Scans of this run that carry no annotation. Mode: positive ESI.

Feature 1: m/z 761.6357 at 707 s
727.501	100
226.947	82
728.006	78
226.979	76
698.980	70
310.207	63
699.486	63
377.226	61
491.381	61
499.326	60

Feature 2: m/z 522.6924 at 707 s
520.576	100
270.315	93
340.369	77
519.348	62
519.592	50
223.130	49
362.926	47
318.002	46
457.180	42
238.253	41

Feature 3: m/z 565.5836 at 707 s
226.952	100
158.962	89
430.912	80
477.391	79
547.472	47
362.928	45
478.396	40
465.387	33
424.450	32
563.404	32

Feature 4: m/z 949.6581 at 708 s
745.520	100
746.524	67
813.507	19
517.349	14
747.526	12
158.963	11
226.951	10
814.506	9
748.525	9
518.349	6

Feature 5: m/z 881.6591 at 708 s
745.520	100
746.522	46
517.348	31
226.949	16
747.527	15
251.158	15
518.351	12
426.025	5
748.523	5
242.957	5

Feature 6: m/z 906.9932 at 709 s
226.952	100
362.925	43
903.624	31
592.261	29
702.859	26
563.262	26
904.599	24
430.909	23
624.294	20
902.587	20

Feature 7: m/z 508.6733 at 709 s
226.952	100
289.165	82
304.896	77
373.217	74
282.307	73
338.672	70
400.060	68
489.425	68
505.427	65
284.286	62

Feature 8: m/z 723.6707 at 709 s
495.367	100
496.367	51
463.339	47
431.314	23
685.439	18
721.452	16
464.341	12
497.382	12
161.133	10
720.509	10

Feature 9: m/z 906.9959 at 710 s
226.951	100
158.960	30
592.262	29
294.938	26
362.926	23
430.913	22
903.588	21
591.259	21
902.585	18
516.239	18

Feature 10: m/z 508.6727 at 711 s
226.950	100
371.162	85
506.405	66
506.558	65
439.146	64
407.339	60
256.259	54
505.414	44
505.454	40
141.168	40

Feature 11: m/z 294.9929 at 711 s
158.964	100
226.951	33
160.128	11
293.128	10
293.090	9
65.023	7
253.086	7
98.096	7
293.235	6
293.168	5

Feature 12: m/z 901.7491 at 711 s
591.258	100
592.261	52
623.284	42
563.262	31
531.235	31
564.266	22
624.288	19
226.950	17
702.866	12
871.555	12

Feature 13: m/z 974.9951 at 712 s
226.950	100
494.566	72
362.923	30
495.570	26
770.847	25
158.965	24
838.835	21
294.935	20
839.845	19
430.911	17

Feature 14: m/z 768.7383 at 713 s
226.952	100
430.916	56
566.888	47
158.963	40
498.903	37
362.921	35
634.877	20
765.498	14
463.343	14
494.567	14

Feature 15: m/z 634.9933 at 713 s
226.951	100
362.926	70
158.964	48
430.915	36
498.904	24
633.427	17
227.954	15
294.937	14
566.904	14
631.511	14

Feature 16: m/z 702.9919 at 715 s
226.951	100
430.914	79
498.898	33
431.915	33
158.963	27
362.926	23
698.983	17
227.957	14
432.921	13
566.971	13

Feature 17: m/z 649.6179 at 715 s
226.950	100
407.274	94
647.434	85
446.883	68
408.277	57
646.537	56
198.048	55
583.734	50
171.094	41
423.233	40

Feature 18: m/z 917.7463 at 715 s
537.226	100
613.242	44
645.270	42
538.227	17
579.257	5
226.951	5
646.269	4

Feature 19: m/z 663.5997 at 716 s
435.303	100
226.950	85
362.924	68
436.311	64
251.160	54
439.345	52
141.128	51
339.222	50
229.182	48
495.271	48

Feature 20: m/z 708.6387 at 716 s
495.261	100
663.455	74
551.327	42
664.457	41
496.265	40
439.200	27
552.330	22
226.950	20
430.911	17
607.391	14

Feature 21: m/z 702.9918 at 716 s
226.951	100
430.912	79
158.962	48
495.266	32
566.882	28
498.909	27
698.981	27
362.925	25
701.408	25
663.450	23

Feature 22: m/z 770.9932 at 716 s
226.951	100
498.898	47
158.962	42
634.883	32
430.911	29
768.592	25
566.888	24
362.925	21
567.893	14
346.169	13

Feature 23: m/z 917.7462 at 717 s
537.226	100
613.241	63
645.266	53
538.231	14
579.256	9
614.239	8
646.265	6
639.280	6
226.949	6
581.212	5

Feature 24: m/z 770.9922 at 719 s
226.951	100
362.923	51
158.964	47
566.891	44
498.900	36
430.913	31
768.584	26
108.081	20
634.881	17
294.937	15

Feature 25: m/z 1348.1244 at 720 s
685.438	100
686.442	38
687.452	11
226.953	6
430.912	5
924.594	5
498.907	5
566.871	5
703.442	5

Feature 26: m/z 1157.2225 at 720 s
494.566	100
495.567	41
226.950	15
686.430	10
496.569	10
685.433	9
430.927	7
158.963	6
498.906	6
447.903	6

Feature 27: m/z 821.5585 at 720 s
685.438	100
686.436	37
226.953	31
687.445	26
161.103	19
819.600	14
688.448	12
162.111	12
250.290	12
727.506	11

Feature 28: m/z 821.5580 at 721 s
685.431	100
686.442	36
226.953	15
687.456	15
687.438	13
161.105	12
216.934	11
686.557	9
807.597	9
453.326	8

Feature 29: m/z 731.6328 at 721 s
686.437	100
687.442	92
688.440	29
727.506	13
226.950	13
728.004	12
430.910	10
729.013	9
728.500	8
685.426	7

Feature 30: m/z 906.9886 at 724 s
226.950	100
592.262	87
902.587	84
903.591	54
624.290	53
593.271	43
532.238	37
564.266	33
565.273	32
362.928	32

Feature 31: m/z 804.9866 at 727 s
146.117	100
226.949	62
430.913	37
158.965	25
801.552	22
294.941	16
702.865	16
362.933	15
431.923	14
498.899	14

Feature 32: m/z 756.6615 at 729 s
531.363	100
517.349	94
226.949	83
712.387	76
711.384	75
467.544	63
532.368	55
753.528	53
510.378	50
219.169	46

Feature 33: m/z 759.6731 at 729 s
531.486	100
517.464	77
757.202	63
532.486	56
756.697	52
216.973	42
757.700	34
727.669	25
251.214	22
509.490	19

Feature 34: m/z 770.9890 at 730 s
227.003	100
431.011	47
567.018	40
499.020	34
158.999	26
363.007	22
701.664	18
501.032	15
703.018	15
635.020	14

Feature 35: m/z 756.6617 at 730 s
531.487	100
227.003	75
754.759	47
753.684	45
363.013	44
686.602	44
517.473	41
754.618	41
179.183	39
687.708	35

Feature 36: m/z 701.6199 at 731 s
227.003	100
431.013	93
363.009	67
158.999	40
698.645	39
567.011	30
473.431	25
499.014	23
699.137	22
432.020	16

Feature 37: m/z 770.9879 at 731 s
227.004	100
499.015	56
431.012	33
158.999	29
567.024	15
363.005	9
635.014	7
207.147	7
767.711	7
768.700	7

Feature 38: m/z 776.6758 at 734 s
517.346	100
487.339	40
488.339	32
547.362	29
430.917	28
518.374	28
226.951	27
200.951	26
773.551	25
179.139	22

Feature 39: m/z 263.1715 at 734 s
261.129	100
261.169	24
173.134	16
245.842	16
261.227	13
191.887	12
222.071	12
242.865	10

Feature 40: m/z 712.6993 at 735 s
664.466	100
552.328	98
386.208	96
439.337	75
373.811	74
430.909	73
347.297	67
709.513	66
352.295	65
443.898	65

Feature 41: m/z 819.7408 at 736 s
689.463	100
817.576	48
690.460	33
226.950	32
732.485	26
691.468	25
461.282	23
239.134	21
335.225	21
251.166	20

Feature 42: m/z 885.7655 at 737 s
687.479	100
689.464	61
226.948	60
688.479	59
718.478	56
158.966	55
629.429	53
545.411	52
675.468	51
589.367	46

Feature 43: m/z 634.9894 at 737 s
362.927	100
226.950	94
430.916	68
158.963	52
632.494	47
633.410	21
631.490	19
633.446	15
432.917	10
323.216	9

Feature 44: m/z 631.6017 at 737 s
226.951	100
362.925	58
430.914	32
158.964	20
498.902	19
294.939	14
629.450	11
629.380	9
363.927	8
214.157	7

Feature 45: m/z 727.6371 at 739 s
685.434	100
686.438	54
687.443	16

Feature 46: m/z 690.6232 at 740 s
687.438	100
461.322	62
251.160	52
686.438	36
517.345	35
462.326	29
226.946	29
688.442	23
252.165	18
439.342	18

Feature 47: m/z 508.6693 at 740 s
348.945	100
304.893	91
226.955	88
102.088	81
240.282	81
308.895	81
400.284	79
303.020	76
236.127	74
242.273	74

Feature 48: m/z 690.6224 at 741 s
461.322	100
687.441	75
251.158	72
462.329	57
517.345	50
161.133	32
688.447	30
686.435	27
226.950	27
218.912	27

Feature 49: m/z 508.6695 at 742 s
439.150	100
506.569	62
380.259	57
304.785	53
468.397	48
506.405	46
391.754	43
474.801	43
252.878	41
505.551	41

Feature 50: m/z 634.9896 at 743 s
362.925	100
226.951	83
158.962	45
430.912	43
498.911	23
632.496	18
633.418	15
631.507	14
294.936	12
631.475	11

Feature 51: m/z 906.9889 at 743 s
226.950	100
902.586	47
903.586	33
362.930	29
770.849	28
592.258	25
566.885	24
564.270	23
498.897	22
634.881	22

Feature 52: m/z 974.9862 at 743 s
226.949	100
362.924	39
702.861	32
294.936	26
838.834	23
430.918	19
158.962	17
498.894	11
566.878	10
703.872	9

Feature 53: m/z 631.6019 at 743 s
226.950	100
362.925	51
430.910	50
158.963	38
498.903	20
294.937	12
431.917	8
246.870	7
156.072	7
615.503	7

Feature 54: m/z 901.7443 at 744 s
591.260	100
226.949	65
623.286	59
624.292	41
362.928	38
622.273	36
770.850	36
498.901	36
563.265	34
592.262	34

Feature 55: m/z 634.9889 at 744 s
430.915	100
226.951	97
362.927	95
158.963	61
631.489	45
431.916	21
632.489	17
303.264	16
283.264	14
482.537	13

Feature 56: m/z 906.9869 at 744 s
226.951	100
362.926	22
902.589	19
592.267	18
634.876	18
702.864	16
498.899	15
564.262	14
430.919	14
227.956	14

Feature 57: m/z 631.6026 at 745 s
362.926	100
430.913	73
226.951	61
158.963	48
294.936	26
629.475	12
566.901	11
531.387	10
362.677	10
326.873	9

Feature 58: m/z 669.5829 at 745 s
226.951	100
362.926	37
498.908	33
430.911	31
158.967	19
432.913	17
227.951	15
666.880	13
294.947	12
634.870	12

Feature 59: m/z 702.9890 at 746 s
430.911	100
226.950	83
362.925	50
158.962	40
566.888	27
634.876	18
498.899	14
294.934	13
701.405	13
699.487	13

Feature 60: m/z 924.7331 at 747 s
537.224	100
645.266	98
613.241	59
646.270	49
538.227	41
614.244	21
226.949	17
581.217	14
539.232	12
430.914	6

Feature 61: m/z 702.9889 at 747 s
430.910	100
226.949	92
362.923	51
498.897	42
158.964	35
566.885	22
698.989	14
699.493	12
701.378	11
669.467	9

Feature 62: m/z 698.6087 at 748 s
226.950	100
430.911	75
362.922	40
566.887	37
498.899	26
158.961	23
294.944	11
695.521	10
571.390	10
282.973	9

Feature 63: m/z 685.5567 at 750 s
226.948	100
461.322	59
362.926	52
541.431	49
647.464	49
532.920	45
158.987	42
137.073	42
259.131	39
683.427	39

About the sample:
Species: Cyanobacteria
Mass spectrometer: maXis
Preparation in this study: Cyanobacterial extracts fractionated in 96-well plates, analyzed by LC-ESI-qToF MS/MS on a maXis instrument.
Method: LC-ESI-qToF MS/MS, maXis
Project: Cyanobacteria
MassIVE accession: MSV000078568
